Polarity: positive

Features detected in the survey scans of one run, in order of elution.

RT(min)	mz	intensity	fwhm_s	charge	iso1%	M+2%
16.62	283.224	1.3e1	4	-	-	-
16.63	529.401	6.3e1	4	-	-	-
16.63	630.578	6.2e1	9	-	-	-
16.63	526.531	5.4e1	7	-	-	-
16.63	566.886	4.4e1	8	-	-	-
16.63	146.977	4.1e1	5	-	-	-
16.63	572.507	3.8e1	5	-	-	-
16.63	700.660	3.5e1	12	-	-	-
16.63	535.487	3.1e1	8	-	-	-
16.63	129.985	2.5e1	4	-	-	-
16.63	492.453	2.4e1	8	-	-	-
16.63	732.712	2.1e1	5	-	-	-
16.63	709.703	2.0e1	4	-	-	-
16.63	655.574	1.9e1	5	-	-	-
16.63	495.458	1.7e1	7	-	-	-
16.63	401.283	1.2e1	4	-	-	-
16.64	441.339	4.4e1	4	-	-	-
16.64	487.355	3.3e1	8	-	-	-
16.64	443.328	2.6e1	8	-	-	-
16.64	693.699	2.1e1	4	-	-	-
16.65	646.614	6.7e1	18	-	-	-
16.65	607.585	6.0e1	18	-	-	-
16.65	626.189	4.2e1	8	-	-	-
16.65	643.579	3.4e1	6	-	-	-
16.65	629.574	3.1e1	4	-	-	-
16.65	544.476	3.1e1	6	-	-	-
16.65	541.442	1.9e1	4	-	-	-
16.65	357.250	1.7e1	3	-	-	-
16.65	745.720	1.7e1	4	-	-	-
16.66	588.534	6.3e1	8	-	-	-
16.66	397.316	4.8e1	4	-	-	-
16.66	603.545	4.5e1	8	-	-	-
16.66	561.500	3.2e1	7	-	-	-
16.66	613.180	3.1e1	9	-	-	-
16.66	143.064	2.3e1	3	-	-	-
16.67	617.569	5.4e1	12	-	-	-
16.67	702.681	5.1e1	12	-	-	-
16.67	672.635	3.9e1	5	-	-	-
16.67	539.529	3.8e1	13	-	-	-
16.67	523.495	3.2e1	11	-	-	-
16.67	675.643	3.1e1	5	-	-	-
16.67	638.213	2.9e1	9	-	-	-
16.67	480.442	2.8e1	10	-	-	-
16.67	617.129	2.1e1	8	-	-	-
16.68	660.638	6.1e1	5	-	-	-
16.68	406.323	6.0e1	11	-	-	-
16.68	567.549	4.9e1	4	-	-	-
16.68	549.514	3.5e1	6	-	-	-
16.68	598.621	3.2e1	4	-	-	-
16.68	903.739	2.8e1	4	-	-	-
16.68	112.011	1.2e1	3	-	-	-
16.68	436.343	4.1e1	4	-	-	-
16.68	668.625	3.0e1	5	-	-	-
16.68	484.476	2.9e1	5	-	-	-
16.68	338.336	2.6e1	6	-	-	-
16.69	498.889	4.5e1	11	-	-	-
16.69	572.517	3.4e1	3	-	-	-
16.70	678.668	4.9e1	6	-	-	-
16.70	706.705	3.2e1	3	-	-	-
16.70	555.557	2.8e1	4	-	-	-
16.70	730.717	1.9e1	6	-	-	-
16.71	616.572	6.6e1	9	-	-	-
16.71	658.609	5.8e1	6	-	-	-
16.71	615.132	4.9e1	3	1	50	-
16.71	600.552	4.7e1	3	-	-	-
16.71	371.309	3.4e1	4	-	-	-
16.71	696.671	3.2e1	7	-	-	-
16.71	537.520	2.7e1	4	-	-	-
16.71	667.570	1.6e1	3	-	-	-
16.71	491.418	1.5e1	4	-	-	-
16.72	621.593	5.4e1	7	-	-	-
16.72	586.528	5.0e1	6	-	-	-
16.72	570.584	3.3e1	4	-	-	-
16.72	634.862	3.3e1	6	-	-	-
16.72	587.521	3.2e1	6	-	-	-
16.72	619.428	2.2e1	4	-	-	-
16.73	548.508	5.8e1	10	-	-	-
16.73	574.528	5.8e1	8	-	-	-
16.73	674.646	5.7e1	4	-	-	-
16.73	510.496	5.6e1	3	-	-	-
16.73	512.510	5.3e1	5	-	-	-
16.73	688.666	4.5e1	12	-	-	-
16.73	628.581	4.1e1	5	-	-	-
16.73	487.366	3.5e1	3	-	-	-
16.73	659.621	3.2e1	4	-	-	-
16.73	509.482	3.1e1	5	-	-	-
16.73	129.983	3.0e1	5	-	-	-
16.73	754.697	2.3e1	5	-	-	-
16.74	605.571	5.0e1	15	-	-	-
16.74	525.512	3.8e1	9	-	-	-
16.74	647.619	3.8e1	4	-	-	-
16.74	547.491	2.9e1	6	-	-	-
16.74	770.839	2.8e1	7	-	-	-
16.74	501.401	1.6e1	4	-	-	-
16.74	452.425	1.2e1	5	-	-	-
16.74	520.485	3.6e1	3	-	-	-
16.74	521.474	2.8e1	4	-	-	-
16.74	531.370	2.3e1	5	-	-	-
16.74	559.365	1.4e1	5	-	-	-
16.75	633.594	4.9e1	9	-	-	-
